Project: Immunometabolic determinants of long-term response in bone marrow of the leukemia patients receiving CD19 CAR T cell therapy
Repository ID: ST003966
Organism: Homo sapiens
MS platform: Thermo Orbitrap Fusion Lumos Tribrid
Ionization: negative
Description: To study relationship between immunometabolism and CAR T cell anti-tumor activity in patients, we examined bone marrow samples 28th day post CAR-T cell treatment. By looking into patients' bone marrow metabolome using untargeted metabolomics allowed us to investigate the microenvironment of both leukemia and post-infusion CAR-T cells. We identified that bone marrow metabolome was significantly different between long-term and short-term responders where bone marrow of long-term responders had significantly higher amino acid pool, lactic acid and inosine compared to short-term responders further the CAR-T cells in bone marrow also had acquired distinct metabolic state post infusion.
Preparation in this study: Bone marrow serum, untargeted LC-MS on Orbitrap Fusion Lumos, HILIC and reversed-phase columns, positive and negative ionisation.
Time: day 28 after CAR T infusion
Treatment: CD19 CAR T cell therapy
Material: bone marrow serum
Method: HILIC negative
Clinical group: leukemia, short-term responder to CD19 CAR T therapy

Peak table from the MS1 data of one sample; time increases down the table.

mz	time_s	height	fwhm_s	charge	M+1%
101.934	66	2.8e5	9	-	-
365.068	66	2.1e5	4	-	-
142.944	66	1.8e5	5	-	-
131.944	66	1.7e5	10	-	-
98.939	66	1.7e5	9	-	-
188.007	66	1.3e5	5	-	-
116.921	66	1.3e5	10	-	-
148.907	66	1.2e5	3	-	-
290.969	66	1.1e5	2	-	-
374.245	66	9.6e4	4	-	-
305.240	66	8.8e4	5	-	-
102.932	66	8.3e4	4	-	-
583.257	67	9.9e5	4	1	39
207.103	67	3.1e5	9	-	-
95.025	67	2.1e5	13	-	-
558.461	67	1.2e5	3	-	-
174.934	67	1.1e5	9	-	-
128.950	67	8.1e4	7	-	-
419.330	67	7.2e4	3	-	-
308.268	67	9.0e4	10	-	-
385.103	67	8.6e4	3	-	-
551.468	67	7.9e4	3	-	-
400.225	67	7.9e4	7	-	-
362.238	67	7.7e4	3	-	-
247.170	67	7.7e4	5	-	-
189.011	68	1.2e5	6	-	-
314.123	68	1.0e5	15	-	-
411.312	68	9.7e4	5	-	-
151.071	68	8.5e4	8	-	-
462.331	68	8.0e4	3	-	-
70.313	68	7.8e4	5	-	-
367.285	68	7.4e4	3	-	-
356.114	68	6.9e4	3	-	-
131.071	68	6.9e4	5	-	-
339.254	68	2.6e5	5	-	-
197.082	68	1.5e5	11	-	-
407.281	68	1.4e5	5	-	-
455.338	68	1.0e5	6	-	-
433.296	68	7.3e4	4	-	-
453.323	69	2.4e5	5	-	-
351.254	69	2.3e5	4	-	-
236.105	69	2.3e5	5	-	-
319.264	69	2.1e5	5	-	-
353.270	69	2.1e5	5	-	-
249.113	69	8.2e4	3	-	-
251.129	69	7.0e4	5	-	-
311.223	69	1.2e6	5	1	19
154.099	69	2.9e5	10	-	-
277.145	69	2.5e5	5	-	-
267.197	69	2.5e5	6	-	-
209.155	69	1.8e5	3	-	-
349.239	69	1.5e5	3	-	-
299.223	69	1.2e5	5	-	-
505.354	69	1.1e5	4	-	-
295.155	69	8.7e4	3	-	-
480.342	69	7.6e4	2	-	-
241.181	70	7.7e5	5	1	16
243.197	70	3.9e5	5	-	-
165.092	70	3.9e5	3	-	-
253.145	70	3.8e5	3	-	-
309.207	70	3.7e5	4	-	-
285.207	70	2.8e5	3	-	-
327.254	70	2.6e5	4	-	-
265.181	70	9.9e4	3	-	-
788.546	70	8.0e4	5	-	-
229.181	70	7.0e4	2	-	-
430.305	70	6.8e4	3	-	-
215.165	71	1.1e6	3	1	13
239.165	71	8.3e5	3	-	-
431.317	71	6.3e5	5	-	-
302.176	71	3.6e5	3	-	-
385.238	71	2.8e5	3	-	-
201.150	71	2.8e5	3	-	-
299.142	71	2.3e5	3	-	-
237.150	71	2.1e5	3	-	-
350.140	71	2.1e5	3	-	-
329.176	71	2.0e5	6	-	-
329.234	71	1.6e5	4	-	-
335.223	71	1.5e5	7	-	-
294.056	71	1.4e5	10	-	-
263.129	71	1.4e5	2	-	-
307.192	71	1.2e5	4	-	-
228.981	71	1.1e5	10	-	-
355.249	71	1.1e5	3	-	-
327.218	71	1.1e5	4	-	-
281.176	71	9.2e4	4	-	-
234.125	71	9.0e4	3	-	-
255.160	71	8.9e4	3	-	-
405.265	71	8.8e4	2	-	-
197.118	71	6.9e4	6	-	-
267.124	71	4.8e5	4	-	-
353.234	71	7.3e4	4	-	-
259.999	72	1.2e5	9	-	-
375.203	72	1.2e5	3	-	-
457.318	72	1.0e5	6	-	-
117.056	72	1.0e5	13	-	-
253.135	72	9.6e4	5	-	-
230.013	72	8.9e4	8	-	-
508.341	72	7.7e5	4	1	36
124.122	72	6.2e5	252	-	-
